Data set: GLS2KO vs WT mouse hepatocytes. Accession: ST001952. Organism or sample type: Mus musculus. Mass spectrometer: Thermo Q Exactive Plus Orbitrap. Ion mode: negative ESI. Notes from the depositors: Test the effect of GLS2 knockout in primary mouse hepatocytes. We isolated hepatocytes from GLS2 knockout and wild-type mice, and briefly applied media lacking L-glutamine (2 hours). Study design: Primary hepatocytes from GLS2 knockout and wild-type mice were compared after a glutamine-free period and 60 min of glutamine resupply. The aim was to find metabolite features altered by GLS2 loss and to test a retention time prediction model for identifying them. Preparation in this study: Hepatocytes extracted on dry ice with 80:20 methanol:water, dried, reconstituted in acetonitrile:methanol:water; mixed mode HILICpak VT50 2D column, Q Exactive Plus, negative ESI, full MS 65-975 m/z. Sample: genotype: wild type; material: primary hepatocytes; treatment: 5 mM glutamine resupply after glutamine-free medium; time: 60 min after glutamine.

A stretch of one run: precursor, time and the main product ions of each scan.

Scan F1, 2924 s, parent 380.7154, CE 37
126.9054		999
380.7156		121

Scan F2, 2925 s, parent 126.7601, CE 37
126.9054		999
127.0479		5

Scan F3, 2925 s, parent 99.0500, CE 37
82.9544		999

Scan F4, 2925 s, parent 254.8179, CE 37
126.9054		999
254.8183		100

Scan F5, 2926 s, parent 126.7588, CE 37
126.9054		999
127.0489		6

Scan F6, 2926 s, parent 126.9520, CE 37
126.9054		999
127.0496		9

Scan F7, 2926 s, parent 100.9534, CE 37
84.9514		999

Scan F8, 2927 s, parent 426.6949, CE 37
276.8005		999
126.9054		618
59.6165		78
93.4805		78
68.6608		75
340.4787		73
80.9651		72
51.0887		71
148.3031		67
91.2593		66
223.7236		63

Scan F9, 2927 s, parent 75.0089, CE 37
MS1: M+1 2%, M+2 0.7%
75.0089		999
72.9932		71

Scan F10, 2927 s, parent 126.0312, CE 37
126.0309		999
71.4669		668
56.0573		648

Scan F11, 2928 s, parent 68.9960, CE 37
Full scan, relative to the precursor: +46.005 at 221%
68.9958		999
61.9298		174
60.5915		163
59.2770		153

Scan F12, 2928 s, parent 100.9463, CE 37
100.9463		999
84.9514		37

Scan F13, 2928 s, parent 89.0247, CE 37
89.0246		999
72.4067		196

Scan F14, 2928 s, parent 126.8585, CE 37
126.9054		999

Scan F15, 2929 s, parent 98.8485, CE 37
82.9544		999

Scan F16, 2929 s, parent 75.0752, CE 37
72.9933		999

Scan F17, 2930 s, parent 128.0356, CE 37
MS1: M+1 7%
128.0355		999
70.8305		533
120.6353		75
80.8460		72
70.5510		67
70.2521		66
79.0330		65

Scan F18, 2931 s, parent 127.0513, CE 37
126.9054		999

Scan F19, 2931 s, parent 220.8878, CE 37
98.9492		999

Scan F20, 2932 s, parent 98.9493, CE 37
98.9493		999
82.9544		42

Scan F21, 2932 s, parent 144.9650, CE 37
144.9652		999
51.4801		18
115.9213		18
59.3479		17

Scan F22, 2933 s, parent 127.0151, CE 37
126.9053		999

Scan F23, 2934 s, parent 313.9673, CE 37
126.9053		999
98.9495		614
295.1353		92
272.8940		87
95.0056		83
73.9376		78

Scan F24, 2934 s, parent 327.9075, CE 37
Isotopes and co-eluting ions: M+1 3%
126.9054		999

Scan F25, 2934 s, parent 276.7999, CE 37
126.9054		999
276.8001		835

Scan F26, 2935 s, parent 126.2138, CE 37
126.2135		999
74.7141		674
74.3419		593
53.3601		592

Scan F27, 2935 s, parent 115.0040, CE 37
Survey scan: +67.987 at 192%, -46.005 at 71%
71.0139		999
71.3298		421
71.3263		276
91.9679		185

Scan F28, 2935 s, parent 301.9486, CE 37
126.9053		999
100.9464		109

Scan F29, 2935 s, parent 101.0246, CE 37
84.9514		999

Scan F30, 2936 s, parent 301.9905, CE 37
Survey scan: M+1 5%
126.9055		999
100.9464		120
71.0068		51

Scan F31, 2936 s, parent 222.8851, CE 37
98.9495		999
100.9465		603
186.9052		77
149.5262		72
61.2612		64

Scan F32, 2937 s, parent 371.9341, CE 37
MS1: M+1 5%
126.9054		999

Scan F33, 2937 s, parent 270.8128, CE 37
126.9054		999
71.1182		50

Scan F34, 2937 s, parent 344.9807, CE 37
126.9057		999
98.9496		794
117.0388		667
78.9465		644
144.1225		637
249.2653		604

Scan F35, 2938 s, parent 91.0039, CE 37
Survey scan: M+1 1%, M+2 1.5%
70.5474		999
75.2706		83
88.9499		76

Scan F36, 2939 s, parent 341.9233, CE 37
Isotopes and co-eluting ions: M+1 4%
126.9054		999

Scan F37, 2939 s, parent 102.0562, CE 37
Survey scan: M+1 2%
102.0562		999
89.1181		917

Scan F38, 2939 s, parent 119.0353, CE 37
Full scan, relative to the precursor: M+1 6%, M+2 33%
75.0092		999
102.4179		705
65.3583		659
50.7556		639
64.9403		612

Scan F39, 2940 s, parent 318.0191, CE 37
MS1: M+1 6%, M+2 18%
98.9491		999
71.7318		825
100.9465		474
204.3704		291
106.7903		275
134.5749		261
70.7644		257
55.3872		243
100.1992		241
72.7923		238
68.9384		230
67.6764		217

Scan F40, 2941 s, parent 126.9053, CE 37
126.9054		999

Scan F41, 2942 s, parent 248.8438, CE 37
98.9493		999
248.8437		156
126.9054		142

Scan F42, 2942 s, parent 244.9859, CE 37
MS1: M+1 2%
180.9899		999
71.2101		259
137.8296		51
107.7079		48
61.6758		45
130.7439		44

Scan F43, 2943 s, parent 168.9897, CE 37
168.9904		999
55.2984		208
152.5759		204
74.8893		191
56.5120		189
71.2694		189
50.7410		188
83.0894		177

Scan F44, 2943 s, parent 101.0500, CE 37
84.9514		999

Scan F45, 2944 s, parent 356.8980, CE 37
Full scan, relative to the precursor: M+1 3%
126.9054		999

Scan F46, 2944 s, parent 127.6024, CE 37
119.1015		999
109.0672		768

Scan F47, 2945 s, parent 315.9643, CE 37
98.9493		999
100.9463		572
127.2126		41
96.7226		41

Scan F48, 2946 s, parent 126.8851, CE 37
126.9054		999

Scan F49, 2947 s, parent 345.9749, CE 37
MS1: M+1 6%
100.9462		999
72.0180		207
161.0109		57
78.0264		49

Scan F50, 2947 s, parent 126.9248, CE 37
126.9051		999
127.0494		8

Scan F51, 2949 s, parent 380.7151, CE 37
126.9054		999
380.7154		142

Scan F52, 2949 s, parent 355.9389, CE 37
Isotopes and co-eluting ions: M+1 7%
126.9052		999

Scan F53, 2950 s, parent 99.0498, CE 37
82.9544		999
99.0470		159

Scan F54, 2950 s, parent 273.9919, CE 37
98.9493		999
100.9466		441
90.2145		65
122.1744		63
85.2469		62
70.9057		61
60.8676		61
69.4407		60

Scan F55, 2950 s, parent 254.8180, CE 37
126.9054		999
254.8181		120

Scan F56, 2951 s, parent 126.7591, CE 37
126.9053		999

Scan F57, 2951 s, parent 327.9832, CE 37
126.9054		999

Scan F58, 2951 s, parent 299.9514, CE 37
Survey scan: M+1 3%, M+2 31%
98.9493		999
126.9053		104

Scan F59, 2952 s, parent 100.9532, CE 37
84.9515		999

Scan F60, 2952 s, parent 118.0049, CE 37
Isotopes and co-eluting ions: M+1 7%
118.0051		999
56.5370		137
87.1678		136
59.1395		131
98.6438		121
66.1372		119

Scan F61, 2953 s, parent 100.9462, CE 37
100.9464		999
84.9514		36

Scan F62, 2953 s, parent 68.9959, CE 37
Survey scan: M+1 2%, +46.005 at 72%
68.9959		999
66.4072		70
51.8807		69
65.1390		65

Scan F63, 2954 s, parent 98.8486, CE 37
82.9544		999

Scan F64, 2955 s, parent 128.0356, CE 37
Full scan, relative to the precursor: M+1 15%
128.0355		999
73.0759		160
126.3618		147
60.5667		131
117.2573		126
89.8251		123

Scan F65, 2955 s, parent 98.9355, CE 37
82.9544		999

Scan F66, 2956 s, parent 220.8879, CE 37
98.9493		999

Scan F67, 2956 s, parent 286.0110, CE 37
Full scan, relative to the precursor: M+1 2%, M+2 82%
98.9493		999

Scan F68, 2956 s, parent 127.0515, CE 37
126.9055		999

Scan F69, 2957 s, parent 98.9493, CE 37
98.9493		999
82.9544		44
70.9964		9

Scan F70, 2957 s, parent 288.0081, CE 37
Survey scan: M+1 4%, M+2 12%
100.9465		999
98.9495		895
160.8430		329
263.8744		57
54.0360		56

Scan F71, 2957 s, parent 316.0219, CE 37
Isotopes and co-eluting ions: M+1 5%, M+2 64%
98.9493		999
100.9464		397

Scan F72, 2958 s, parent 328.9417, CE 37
126.9053		999
98.9493		246

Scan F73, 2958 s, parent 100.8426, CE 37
84.9514		999

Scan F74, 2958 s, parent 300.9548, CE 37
98.9494		999

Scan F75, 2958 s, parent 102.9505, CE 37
102.9506		999
72.8788		36
79.4888		28
87.6682		28
69.9783		25
78.3123		24
69.3962		23

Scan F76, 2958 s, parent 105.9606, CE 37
105.9607		999
67.9661		147

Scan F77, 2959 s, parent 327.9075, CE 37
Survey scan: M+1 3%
126.9054		999

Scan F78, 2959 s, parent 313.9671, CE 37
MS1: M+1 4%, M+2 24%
98.9493		999
126.9053		111

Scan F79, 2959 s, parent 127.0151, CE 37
126.9054		999

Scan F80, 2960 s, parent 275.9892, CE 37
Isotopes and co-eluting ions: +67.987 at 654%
100.9464		999
71.2358		128

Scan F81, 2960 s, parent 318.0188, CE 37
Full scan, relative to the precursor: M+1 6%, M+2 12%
100.9464		999
72.6107		50

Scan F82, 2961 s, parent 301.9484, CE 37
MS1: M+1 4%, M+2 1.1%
100.9465		999
126.9055		108
98.9495		65

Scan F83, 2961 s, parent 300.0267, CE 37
98.9493		999

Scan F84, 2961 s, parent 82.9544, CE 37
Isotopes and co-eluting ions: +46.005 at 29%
82.9542		999
50.7094		101
60.4520		99
68.7402		96
65.7429		91

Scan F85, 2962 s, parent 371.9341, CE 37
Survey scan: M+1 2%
126.9055		999
71.9136		96

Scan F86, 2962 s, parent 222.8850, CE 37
98.9493		999
100.9464		985
222.8856		85

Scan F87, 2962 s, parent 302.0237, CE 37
100.9462		999
98.9492		100
126.9053		73

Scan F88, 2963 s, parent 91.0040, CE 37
71.5063		999
77.9189		205
67.9396		204
51.5043		197
71.9488		195
59.7122		176

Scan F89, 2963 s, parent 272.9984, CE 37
98.9494		999

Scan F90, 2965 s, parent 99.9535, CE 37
99.9535		999
71.4188		39
83.9586		21
62.5919		12
90.1856		12

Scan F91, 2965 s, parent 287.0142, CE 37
98.9493		999
